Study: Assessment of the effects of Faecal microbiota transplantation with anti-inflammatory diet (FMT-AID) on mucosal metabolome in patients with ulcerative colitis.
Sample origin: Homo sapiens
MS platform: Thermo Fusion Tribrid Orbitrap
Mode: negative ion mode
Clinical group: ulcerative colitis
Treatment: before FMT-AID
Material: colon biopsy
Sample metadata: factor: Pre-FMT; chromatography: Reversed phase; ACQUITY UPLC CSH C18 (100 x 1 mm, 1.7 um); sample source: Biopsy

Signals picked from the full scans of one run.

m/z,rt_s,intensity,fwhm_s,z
309.1016,648,8.2e3,37,-
447.3329,650,7.6e4,11,1
408.2522,650,4.2e4,7,-
313.2386,650,3.9e4,18,-
91.0134,650,2.5e4,7,-
545.2764,650,2.1e4,16,-
403.1637,650,1.5e4,12,-
321.2204,650,1.3e4,64,-
325.1204,650,1.2e4,62,-
185.1183,650,1.1e4,91,-
437.3036,650,1.0e4,9,-
300.0345,650,9.9e3,37,-
311.1089,650,9.6e3,23,-
255.2331,651,1.0e5,16,1
509.3961,651,4.7e4,7,-
299.2231,651,4.6e4,16,-
612.3311,651,4.5e4,9,1
301.2386,651,1.9e4,14,-
709.4075,651,1.5e4,20,-
585.5305,651,1.3e4,57,-
227.1290,651,1.3e4,62,-
494.3257,651,1.3e4,12,-
445.3326,651,1.0e4,16,-
496.3413,651,9.2e3,11,-
312.9729,651,9.1e3,16,-
325.1992,651,8.1e3,9,-
333.2206,653,6.0e4,11,-
632.3186,653,4.5e4,9,-
489.2861,653,4.4e4,18,1
458.2679,653,2.8e4,11,-
335.2176,653,2.4e4,7,-
554.3023,653,2.3e4,7,-
413.2893,653,1.9e4,50,-
656.3189,653,1.5e4,11,-
162.9823,653,1.2e4,166,-
701.5132,653,8.8e3,27,-
367.2467,655,7.3e4,7,-
600.2038,655,2.5e4,16,-
335.2359,655,2.4e4,7,-
535.3081,655,9.0e3,14,-
125.0692,655,8.6e3,11,-
173.5379,657,6.1e4,14,-
544.2663,657,4.8e4,11,-
403.3067,657,4.7e4,14,-
477.3434,657,4.4e4,14,1
91.0128,657,3.4e4,11,-
727.4183,659,6.2e4,12,1
393.2780,659,5.2e4,14,1
725.4023,659,3.7e4,7,-
492.3461,659,2.5e4,23,-
843.3747,659,1.5e4,9,-
133.0141,659,1.2e4,46,-
103.0035,659,9.3e3,64,-
522.2839,660,8.2e4,135,1
635.4798,660,3.6e4,7,-
747.3998,660,3.1e4,12,1
420.2601,660,2.3e4,117,-
405.2412,660,1.1e4,76,-
537.4162,660,1.0e4,11,-
339.2540,660,8.8e3,12,-
102.9377,660,7.9e3,28,-
473.2828,662,1.0e5,105,-
434.2680,662,8.1e4,9,-
614.3465,662,8.1e4,9,1
375.2307,662,7.8e4,117,-
466.3305,662,6.8e4,11,1
449.2676,662,6.4e4,119,-
788.5457,662,4.0e4,100,1
403.2621,662,3.7e4,112,-
383.1897,662,3.4e4,12,-
746.5139,662,2.1e4,77,1
743.5431,662,2.1e4,75,-
365.2700,662,1.5e4,9,-
130.9287,662,1.3e4,28,-
402.2496,662,1.3e4,100,-
499.3091,662,1.3e4,30,-
329.2700,662,1.2e4,20,-
771.5190,662,1.2e4,73,-
666.4409,662,1.1e4,12,-
792.5555,662,8.3e3,18,-
490.3305,664,5.3e4,12,1
584.5276,664,3.4e4,37,-
470.1977,664,2.1e4,14,-
594.2822,664,1.9e4,11,-
740.5242,664,1.3e4,25,-
319.1916,664,1.0e4,12,-
193.0870,664,9.1e3,12,-
438.2710,664,9.0e3,14,-
299.0311,666,9.4e4,23,-
480.3099,666,7.5e4,11,1
283.2644,666,6.0e4,20,1
612.2617,666,2.6e4,7,-
325.2385,666,2.2e4,7,-
467.3747,666,9.9e3,16,-
180.0302,666,7.2e3,25,-
626.2771,667,4.7e4,7,-
91.0129,667,3.2e4,14,-
135.0823,667,1.7e4,7,-
557.3211,667,1.7e4,16,-
670.2893,667,1.7e4,7,-
339.1735,667,1.2e4,75,-
546.3933,667,1.0e4,23,-
520.2660,669,1.0e5,9,1
271.2281,669,5.5e4,9,-
552.2039,669,2.8e4,7,-
581.2547,669,1.4e4,9,-
240.0807,669,8.7e3,23,-
91.0017,671,2.4e4,18,-
653.4060,671,2.1e4,7,-
90.9950,671,1.7e4,11,-
640.3471,671,1.6e4,9,-
313.2751,671,1.5e4,9,-
453.2626,671,1.5e4,27,-
421.2722,671,1.4e4,100,-
157.0869,671,7.5e3,20,-
485.2826,673,9.9e4,78,1
421.2961,673,9.7e4,7,1
513.3223,673,5.2e4,9,1
701.4276,673,4.5e4,7,-
381.1740,673,3.7e4,11,-
423.2519,673,3.3e4,110,-
452.2971,673,3.2e4,9,-
376.2342,673,1.9e4,112,-
433.2725,673,1.6e4,103,-
450.2711,673,1.6e4,60,-
468.1828,673,1.5e4,11,-
381.3377,673,1.3e4,39,-
465.2986,673,1.0e4,18,-
720.4979,673,1.0e4,18,-
405.2777,673,8.0e3,34,-
239.1291,673,7.4e3,7,-
748.5295,675,7.8e4,66,1
716.5241,675,7.4e4,43,1
173.5390,675,6.2e4,12,-
700.5294,675,5.7e4,60,1
401.2464,675,5.1e4,114,-
698.5136,675,4.8e4,37,1
750.5459,675,4.7e4,64,1
742.5401,675,4.5e4,78,-
451.2831,675,4.2e4,121,-
655.4221,675,3.7e4,7,-
766.5399,675,3.6e4,73,1
381.2470,675,2.4e4,105,-
421.2270,675,2.3e4,114,-
299.2018,675,2.3e4,11,-
726.5455,675,2.1e4,34,1
303.2003,675,2.0e4,125,-
407.2569,675,1.8e4,112,-
435.2881,675,1.7e4,109,-
724.5294,675,1.7e4,69,1
736.5293,675,1.6e4,84,-
325.1955,675,1.6e4,34,-
773.5339,675,1.5e4,48,-
772.5288,675,1.4e4,52,-
311.1789,675,1.3e4,23,-
130.9288,675,1.2e4,18,-
231.0515,675,6.9e3,12,-
634.3341,676,8.2e4,11,1
393.2779,676,8.2e4,14,1
556.3178,676,3.9e4,9,-
598.3365,676,2.4e4,9,-
506.3254,676,2.3e4,18,-
518.3615,676,2.1e4,18,-
652.2929,676,1.8e4,9,-
297.1629,676,1.6e4,60,-
319.2279,676,1.3e4,7,-
558.3146,676,1.1e4,7,-
638.2774,676,8.9e3,7,-
135.0300,676,7.9e3,9,-
478.2709,678,4.1e4,9,-
448.2835,678,3.3e4,11,-
741.4336,680,9.5e4,9,1
77.3812,680,5.0e4,9,-
77.2704,680,3.4e4,7,-
758.4241,680,3.2e4,11,1
717.4106,680,3.1e4,7,-
478.1830,680,2.6e4,9,-
457.2271,680,1.7e4,11,-
578.2195,682,6.0e4,11,1
608.2523,682,2.0e4,9,-
437.3272,682,2.0e4,9,-
304.0839,682,1.9e4,7,-
119.5731,682,1.8e4,9,-
614.2692,682,1.4e4,7,-
361.2153,683,4.4e4,9,-
474.2862,683,3.0e4,100,-
363.2124,683,1.2e4,7,-
130.9605,683,8.6e3,7,-
331.2644,685,9.6e4,14,1
616.3624,685,6.7e4,9,1
91.0131,685,3.1e4,18,-
777.5488,685,1.8e4,41,-
575.4820,685,1.3e4,39,-
269.1314,685,1.1e4,114,-
701.5134,685,1.0e4,21,-
775.5496,685,8.6e3,25,-
100.9445,685,8.6e3,7,-
310.1779,685,8.0e3,34,-
436.3826,687,3.0e4,7,-
434.3045,687,2.1e4,7,-
